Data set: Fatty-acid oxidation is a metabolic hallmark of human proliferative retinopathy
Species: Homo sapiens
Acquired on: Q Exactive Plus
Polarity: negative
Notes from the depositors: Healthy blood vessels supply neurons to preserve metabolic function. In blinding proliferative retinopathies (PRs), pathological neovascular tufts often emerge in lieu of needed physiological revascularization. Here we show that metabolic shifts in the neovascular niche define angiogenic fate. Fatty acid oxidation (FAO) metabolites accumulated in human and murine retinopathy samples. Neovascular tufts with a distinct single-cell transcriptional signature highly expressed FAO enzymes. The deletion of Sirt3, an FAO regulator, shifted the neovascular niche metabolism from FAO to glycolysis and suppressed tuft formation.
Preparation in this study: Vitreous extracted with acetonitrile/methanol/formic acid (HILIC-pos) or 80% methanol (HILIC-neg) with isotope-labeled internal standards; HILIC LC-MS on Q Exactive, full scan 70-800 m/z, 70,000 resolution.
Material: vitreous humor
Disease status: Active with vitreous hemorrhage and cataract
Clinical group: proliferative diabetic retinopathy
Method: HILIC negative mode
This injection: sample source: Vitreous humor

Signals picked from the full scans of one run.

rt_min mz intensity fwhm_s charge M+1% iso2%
4.67 212.065 3.1e5 19 - - -
4.68 141.012 9.0e5 9 - - -
4.68 76.970 5.9e5 5 - - -
4.68 459.313 2.9e5 22 - - -
4.68 303.005 1.5e5 2 - - -
4.68 454.271 1.5e5 3 - - -
4.68 271.085 1.8e6 30 - - -
4.68 177.040 1.4e6 30 - - -
4.68 108.996 1.1e6 1 - - -
4.68 257.070 5.9e5 16 - - -
4.68 177.047 3.7e5 29 - - -
4.68 169.017 3.4e5 32 - - -
4.68 220.065 2.7e5 11 - - -
4.68 100.934 2.2e5 8 - - -
4.68 450.276 1.9e5 6 - - -
4.68 123.012 1.8e5 10 - - -
4.68 457.297 1.4e5 3 - - -
4.68 493.318 8.2e5 19 - - -
4.68 390.255 6.6e5 30 - - -
4.68 117.001 3.5e5 20 - - -
4.68 212.083 3.1e5 38 - - -
4.68 205.054 2.5e5 25 - - -
4.68 461.292 2.5e5 11 - - -
4.68 85.027 1.8e5 11 - - -
4.69 448.260 1.6e5 11 - - -
4.69 108.996 1.2e6 3 - - -
4.69 151.040 3.7e5 4 - - -
4.70 135.030 8.2e5 7 - - -
4.70 208.069 6.7e5 32 - - -
4.70 211.065 5.9e5 30 - - -
4.70 115.040 2.7e5 1 - - -
4.70 71.014 2.0e5 2 - - -
4.70 291.102 2.0e5 9 - - -
4.70 494.320 2.0e5 15 - - -
4.70 476.291 1.8e5 4 - - -
4.70 287.098 1.5e5 3 - - -
4.70 212.066 2.5e5 3 - - -
4.70 203.023 1.5e5 8 - - -
4.70 103.040 1.4e5 2 - - -
4.71 132.996 1.5e5 2 - - -
4.71 194.057 6.1e5 30 - - -
4.71 107.050 1.4e5 4 - - -
4.72 299.063 2.0e5 7 - - -
4.72 155.002 1.0e6 30 - - -
4.72 168.963 5.9e5 6 - - -
4.72 175.051 3.0e5 3 - - -
4.72 142.998 3.0e5 2 - - -
4.72 351.094 1.5e5 3 - - -
4.72 200.989 1.0e6 10 - - -
4.72 253.021 7.5e5 7 - - -
4.72 181.037 4.5e5 5 - - -
4.72 116.037 1.8e5 2 - - -
4.73 94.981 1.9e6 1 - - -
4.73 267.036 1.7e5 7 - - -
4.73 154.947 1.3e6 4 - - -
4.73 108.996 1.3e6 11 - - -
4.73 285.047 1.1e6 8 - - -
4.73 187.973 5.4e5 6 1 8 -
4.73 129.056 4.4e5 29 - - -
4.73 212.067 2.6e5 1 - - -
4.73 95.980 1.5e5 5 - - -
4.74 155.002 1.0e6 3 - - -
4.74 96.976 7.1e5 1 - - -
4.74 196.994 3.8e5 7 - - -
4.74 222.998 2.3e5 2 - - -
4.74 293.789 1.5e5 1 - - -
4.74 246.940 1.4e5 2 - - -
4.74 129.019 1.2e6 2 - - -
4.74 102.020 5.7e5 4 - - -
4.74 155.947 1.7e5 4 - - -
4.75 232.925 3.5e5 3 - - -
4.75 232.979 2.9e5 3 - - -
4.75 410.988 1.5e5 3 - - -
4.75 115.040 2.8e5 7 - - -
4.75 71.014 1.0e6 2 - - -
4.75 286.974 1.9e5 1 - - -
4.76 175.013 8.9e5 7 - - -
4.76 246.981 5.9e5 4 - - -
4.76 204.971 2.7e5 4 - - -
4.76 103.004 1.8e5 2 - - -
4.76 253.002 7.7e5 6 - - -
4.76 191.020 3.7e5 4 - - -
4.76 122.022 3.4e5 6 - - -
4.76 97.976 3.2e5 3 - - -
4.76 190.965 2.1e5 2 - - -
4.76 226.997 2.0e5 3 - - -
4.77 156.997 7.3e5 4 - - -
4.77 234.992 4.5e5 4 - - -
4.77 78.966 3.8e5 3 - - -
4.77 110.992 3.1e5 3 - - -
4.77 328.985 2.9e5 2 - - -
4.77 208.986 2.2e5 2 - - -
4.77 75.009 1.5e5 3 - - -
4.77 105.019 1.4e5 3 - - -
4.78 351.057 1.1e6 3 1 17 -
4.78 176.949 1.1e6 2 - - -
4.78 83.014 2.6e5 4 - - -
4.78 330.980 1.6e5 4 - - -
4.78 112.988 7.8e5 4 - - -
4.78 115.008 2.1e5 4 - - -
4.78 99.971 1.6e5 2 - - -
4.79 129.019 1.4e6 3 - - -
4.79 142.999 9.3e5 4 - - -
4.79 188.969 8.8e5 4 - - -
4.79 197.007 8.5e5 11 - - -
4.79 156.943 3.2e5 3 - - -
4.79 175.953 3.1e5 3 - - -
4.79 287.043 2.4e5 3 - - -
4.79 255.016 2.3e5 3 - - -
4.79 153.019 2.1e5 3 - - -
4.79 226.013 1.9e5 2 - - -
4.79 163.040 1.7e5 1 - - -
4.79 155.002 1.0e6 1 - - -
4.79 175.037 5.3e5 4 - - -
4.79 114.999 2.0e5 4 - - -
4.80 99.009 1.5e6 5 - - -
4.80 112.988 1.1e6 4 - - -
4.80 205.036 6.9e5 10 - - -
4.80 362.017 2.1e5 3 - - -
4.80 174.013 1.8e5 2 - - -
4.80 141.007 1.6e5 2 - - -
4.81 83.014 3.2e5 3 - - -
4.82 129.019 1.8e6 4 - - -
4.82 141.012 8.0e5 3 - - -
4.82 147.030 7.0e5 15 - - -
4.82 102.020 8.9e5 11 - - -
4.82 101.024 5.9e5 15 - - -
4.82 233.030 2.1e5 4 - - -
4.82 111.009 6.1e5 12 - - -
4.82 175.011 5.0e5 6 - - -
4.83 209.004 1.8e5 3 - - -
4.83 361.013 1.4e6 9 - - -
4.83 85.029 8.2e5 12 - - -
4.83 95.980 1.5e5 2 - - -
4.84 279.010 5.5e5 11 - - -
4.84 118.015 2.3e5 3 - - -
4.85 131.035 2.3e5 2 - - -
4.85 267.018 1.9e5 4 - - -
4.85 190.036 1.9e6 11 1 9 -
4.85 141.026 2.3e5 2 - - -
4.86 373.039 1.2e6 6 - - -
4.86 339.031 6.1e5 8 - - -
4.86 176.036 1.7e5 2 - - -
4.86 141.011 7.0e5 2 - - -
4.86 369.086 6.6e5 14 - - -
4.86 83.014 3.6e5 4 - - -
4.86 383.102 2.8e5 3 - - -
4.87 71.014 1.6e6 9 - - -
4.87 113.024 1.4e6 11 - - -
4.87 154.947 1.3e6 7 - - -
4.87 158.912 1.2e6 5 - - -
4.87 160.912 1.2e6 8 - - -
4.87 73.029 3.8e5 12 - - -
4.87 72.993 2.7e5 8 - - -
4.88 129.019 1.8e6 1 - - -
4.88 174.017 9.3e5 15 - - -
4.88 112.988 8.5e5 6 - - -
4.88 395.021 5.2e5 6 - - -
4.88 477.024 2.6e5 3 - - -
4.88 214.079 1.9e5 3 - - -
4.88 374.043 2.2e5 1 - - -
4.89 157.123 3.3e5 13 - - -
4.89 443.016 3.2e5 6 - - -
4.89 609.331 1.9e5 2 - - -
4.89 157.014 1.8e5 3 - - -
4.90 176.020 2.2e5 2 - - -
4.91 129.019 1.2e6 3 - - -
4.91 214.082 2.0e5 3 - - -
4.92 141.011 8.2e5 8 1 6 -
4.92 141.025 3.0e5 2 - - -
4.92 283.265 2.0e5 2 - - -
4.92 291.007 1.6e5 1 - - -
4.93 127.004 3.5e5 3 - - -
4.93 212.084 2.8e5 7 - - -
4.93 168.963 5.8e5 5 - - -
4.94 108.996 1.2e6 2 - - -
4.94 175.060 2.3e5 2 - - -
4.94 469.030 1.9e5 5 - - -
4.95 141.026 1.9e5 6 - - -
4.95 492.286 1.5e5 4 - - -
4.95 116.072 1.8e5 6 - - -
4.96 434.300 3.2e5 13 - - -
4.96 222.998 2.6e5 6 - - -
4.96 183.188 1.5e5 3 - - -
4.96 414.255 1.4e5 1 - - -
4.96 119.017 1.0e6 5 - - -
4.96 85.029 3.3e5 3 - - -
4.96 306.027 2.4e5 4 - - -
4.96 250.108 2.1e5 7 - - -
4.96 435.276 1.8e5 3 - - -
4.96 293.790 1.7e5 4 - - -
4.96 427.019 1.7e5 4 - - -
4.96 476.339 1.5e5 6 - - -
4.96 336.964 1.4e5 2 - - -
4.96 537.343 4.2e5 12 - - -
4.96 299.117 2.5e5 10 - - -
4.96 451.307 1.7e5 3 - - -
4.96 123.012 1.7e5 3 - - -
4.96 235.112 1.6e5 5 - - -
4.97 449.292 3.2e5 9 - - -
4.97 169.018 2.9e5 13 - - -
4.97 286.105 2.8e5 2 1 19 -
4.97 267.036 2.4e5 3 - - -
4.97 463.308 2.0e5 5 - - -
4.97 257.070 2.6e5 10 - - -
4.97 299.063 2.0e5 14 - - -
4.98 450.276 1.5e5 4 - - -
4.98 538.346 1.5e5 6 - - -
4.99 271.085 1.6e6 17 - - -
4.99 494.302 5.7e5 13 - - -
4.99 174.059 2.1e5 10 - - -
4.99 209.073 2.0e5 15 - - -
5.00 511.328 1.7e6 13 1 30 -
5.00 200.989 1.1e6 14 - - -
5.00 194.057 6.1e5 17 1 21 -
5.00 257.046 3.8e5 9 - - -
5.00 365.223 2.5e5 10 - - -
5.00 175.061 1.9e5 4 - - -
5.00 554.372 1.9e5 7 - - -
5.00 177.040 1.6e6 20 - - -
5.00 108.996 1.5e6 5 - - -
5.00 253.075 4.7e5 17 - - -
5.00 416.270 3.4e5 12 1 16 -
5.00 525.343 3.0e5 11 1 34 -
5.00 599.381 1.6e5 3 - - -
5.00 432.265 1.4e5 3 - - -
5.00 433.297 1.4e6 170 - - -
5.00 468.286 4.1e5 17 - - -
5.00 117.001 3.7e5 19 - - -
5.00 212.065 3.5e5 71 - - -
5.00 459.312 2.3e5 9 - - -
5.00 171.028 1.5e5 4 - - -
5.01 141.011 8.0e5 10 - - -
5.01 209.066 6.1e5 20 1 8 -
5.01 225.080 4.0e5 15 - - -
5.01 141.029 2.1e5 4 - - -
5.01 291.102 2.0e5 9 - - -
5.01 116.037 1.7e5 8 - - -
5.01 481.318 1.5e5 2 - - -
5.01 208.069 7.0e5 17 - - -
5.01 175.019 5.9e5 2 - - -
5.01 129.019 5.2e5 2 - - -
5.01 192.070 4.0e5 11 - - -
5.01 175.036 2.9e5 3 - - -
5.01 267.091 1.9e5 16 - - -
5.01 495.304 1.8e5 4 - - -
5.01 475.307 1.8e5 5 - - -
5.01 235.064 1.5e5 3 - - -
5.01 175.053 1.4e5 8 - - -
5.02 211.065 6.9e5 17 - - -
5.02 220.065 2.8e5 17 - - -
5.02 272.089 1.7e5 7 - - -
5.02 365.110 1.7e5 11 - - -
5.02 119.017 1.1e6 9 - - -
5.02 76.970 1.0e6 8 - - -
5.02 202.054 1.9e5 9 - - -
5.02 393.085 1.7e5 11 - - -
5.02 130.087 1.6e5 14 - - -
5.03 211.010 2.3e5 12 - - -
5.03 283.029 1.4e5 5 - - -
5.03 96.976 1.9e6 4 - - -
5.03 105.019 2.7e5 3 - - -
5.03 301.096 2.3e5 12 - - -
5.03 309.083 1.4e5 2 - - -
5.04 285.047 1.4e6 43 1 7 -
5.04 76.970 1.1e6 2 - - -
5.04 390.255 4.3e5 13 - - -
5.04 85.029 2.1e5 6 - - -
5.04 131.035 1.9e5 9 - - -
5.04 119.035 1.7e5 4 - - -
5.04 205.054 2.7e5 13 - - -
5.04 246.995 2.2e5 11 - - -
5.04 141.026 1.6e5 12 - - -
5.05 135.030 5.4e5 5 - - -
5.05 212.086 3.4e5 266 - - -
5.05 187.973 7.7e5 18 - - -
5.05 129.019 5.0e5 3 - - -
5.05 115.040 3.4e5 27 - - -
5.05 351.094 3.0e5 14 - - -
5.05 122.022 2.6e5 24 - - -
5.05 95.980 2.3e5 7 - - -
5.05 157.033 2.2e5 12 - - -
5.05 383.120 1.7e5 5 - - -
5.06 177.047 3.7e5 17 - - -
5.06 90.986 2.3e5 42 - - -
5.06 194.053 4.5e5 16 - - -
5.07 127.001 1.8e6 6 - - -
5.07 196.994 6.2e5 45 - - -
5.07 175.050 3.1e5 12 - - -
5.07 539.323 2.0e5 11 - - -
5.07 161.046 1.4e5 7 - - -
5.07 71.014 3.5e5 5 - - -
5.08 175.019 1.8e5 4 - - -
5.08 76.970 1.1e6 3 - - -
5.08 158.989 1.8e5 1 - - -
5.09 108.996 1.5e6 5 - - -
5.09 194.979 1.5e5 9 - - -
5.09 129.056 5.7e5 13 1 7 -
5.09 129.019 4.9e5 2 - - -
5.09 179.056 2.3e5 37 - - -
5.10 157.123 2.9e5 228 - - -
5.11 246.981 2.9e5 29 - - -
5.11 168.963 8.5e5 24 - - -
5.12 247.041 4.3e5 53 - - -
5.12 381.010 1.6e5 2 - - -
5.12 98.972 1.6e6 3 - - -
5.12 135.030 8.0e5 4 - - -
5.12 165.041 2.6e5 22 - - -
5.12 249.038 2.2e5 17 - - -
5.13 337.078 1.5e5 5 - - -
5.13 103.004 2.2e5 50 - - -
5.14 76.970 1.1e6 3 - - -
5.14 163.025 2.9e5 43 - - -
5.15 255.016 4.9e5 17 - - -
5.15 174.041 2.8e5 16 - - -
5.15 204.971 1.6e5 31 - - -
5.16 129.019 4.5e5 4 - - -
5.16 71.014 2.9e5 4 - - -
5.17 108.996 1.4e6 2 - - -
5.17 142.999 8.1e5 40 - - -
5.17 119.017 7.4e5 3 - - -
5.17 287.043 4.6e5 19 - - -
5.17 198.990 2.3e5 8 - - -
5.17 127.001 1.5e6 9 - - -
5.17 195.050 9.5e5 19 - - -
5.17 299.081 3.0e5 40 - - -
5.17 95.980 2.3e5 14 - - -
5.17 189.969 1.7e5 14 - - -
5.18 76.970 1.2e6 2 - - -
5.18 141.012 6.5e5 13 - - -
5.18 129.056 5.7e5 9 - - -
5.18 175.036 2.1e5 4 - - -
5.18 100.497 1.9e5 42 - - -
5.18 135.030 7.9e5 4 - - -
5.18 119.035 2.4e5 50 - - -
5.19 167.014 1.7e5 2 - - -
5.21 119.017 6.6e5 8 - - -
5.21 190.965 3.2e5 10 - - -
5.21 100.969 1.8e5 5 - - -
5.21 188.970 1.8e6 18 - - -
5.21 156.997 1.1e6 14 - - -
5.21 175.953 6.1e5 17 - - -
5.21 154.999 2.5e5 21 - - -
5.21 141.025 2.1e5 2 - - -
5.21 156.943 4.4e5 12 - - -
5.21 71.014 2.1e5 1 - - -
5.22 110.992 3.8e5 16 - - -
5.22 99.971 2.5e5 7 - - -
5.22 178.945 2.6e5 7 - - -
5.23 115.004 7.8e5 3 - - -
5.23 78.966 4.9e5 13 - - -
5.23 124.015 2.6e5 8 - - -
5.23 71.014 2.5e5 1 - - -
5.23 177.949 2.2e5 8 - - -
5.23 330.998 1.5e5 4 - - -
5.23 141.012 4.0e5 1 - - -
5.23 97.976 3.6e5 13 1 10 -
5.24 76.970 1.2e6 6 - - -
5.24 168.019 6.2e5 7 - - -
5.24 105.019 6.0e5 2 - - -
5.24 249.024 3.4e5 5 - - -
5.24 132.030 1.5e5 4 - - -
5.24 169.025 2.6e5 6 - - -
5.24 271.006 2.3e5 6 - - -
5.25 189.003 3.2e5 6 - - -
5.25 115.004 6.9e5 2 - - -
5.25 335.050 3.5e5 5 1 21 -
5.25 135.030 8.6e5 6 1 4 -
5.25 197.032 7.0e5 7 1 5 -
5.25 105.019 5.7e5 1 - - -
5.25 141.011 5.4e5 10 - - -
5.25 175.034 1.8e5 2 - - -
5.26 126.986 1.5e5 4 - - -
5.27 108.996 1.4e6 7 - - -
5.27 71.014 2.4e5 4 - - -
5.27 167.015 2.1e5 4 - - -
5.29 76.970 1.1e6 2 - - -
5.29 137.024 4.6e5 3 - - -
5.29 191.020 4.5e5 44 - - -
5.29 129.019 3.6e5 2 - - -
5.29 286.105 1.5e5 1 - - -
5.30 236.093 1.4e5 6 - - -
5.31 116.072 1.8e5 99 - - -
5.32 137.024 5.7e5 2 1 12 -
5.32 127.001 1.2e6 2 - - -
5.32 175.035 1.7e5 3 - - -
5.32 105.019 7.7e5 2 1 4 -
5.33 175.051 1.9e5 3 - - -
5.33 76.970 1.2e6 2 - - -
5.33 135.030 8.6e5 3 - - -
5.33 129.019 3.4e5 2 - - -
5.34 115.004 5.4e5 4 - - -
5.35 71.014 2.3e5 2 - - -
5.35 141.011 4.5e5 7 - - -
5.35 129.019 3.6e5 2 - - -
5.36 108.996 1.5e6 3 - - -
5.36 76.970 1.3e6 4 - - -
5.36 127.001 1.1e6 2 1 7 2
5.36 135.030 8.2e5 6 - - -
5.36 176.984 6.5e5 89 - - -
